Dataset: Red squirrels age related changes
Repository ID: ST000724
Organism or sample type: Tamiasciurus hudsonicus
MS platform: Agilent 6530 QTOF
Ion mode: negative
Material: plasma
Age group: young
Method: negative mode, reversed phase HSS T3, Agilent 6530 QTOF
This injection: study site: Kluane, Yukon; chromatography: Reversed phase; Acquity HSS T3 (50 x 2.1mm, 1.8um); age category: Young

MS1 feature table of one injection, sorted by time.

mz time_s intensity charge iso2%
543.083 522 1.1e3 - -
481.109 523 4.4e3 1 -
471.075 523 2.7e3 1 37
549.096 524 1.0e3 - -
204.066 526 2.7e3 1 -
242.944 529 1.2e3 - -
146.939 532 1.0e3 - -
206.972 532 1.0e3 - -
179.059 533 1.2e3 - -
219.122 533 1.2e3 - -
236.093 534 4.0e3 - -
179.055 535 1.2e3 - -
217.107 535 2.1e3 - -
219.845 535 1.0e3 - -
207.933 537 1.1e3 - -
248.962 537 1.0e3 - -
248.960 538 1.1e3 - -
197.021 538 1.0e3 - -
695.308 545 5.0e3 1 15
483.123 545 2.1e3 1 -
717.288 545 1.7e3 1 -
473.094 545 1.4e3 - -
477.108 545 1.4e3 - -
405.110 545 4.4e3 1 34
257.819 550 1.8e3 - -
179.055 556 1.0e3 - -
197.023 559 1.0e3 - -
242.943 560 1.4e3 - -
529.264 560 1.1e3 - -
179.054 563 1.0e3 - -
425.182 565 1.1e3 - -
248.960 566 1.2e3 - -
161.045 568 1.7e3 - -
349.104 569 1.1e3 - -
136.863 569 1.0e3 - -
179.055 570 1.0e3 - -
146.940 570 1.0e3 - -
197.022 570 1.2e3 - -
219.846 573 1.1e3 - -
265.851 574 1.2e3 - -
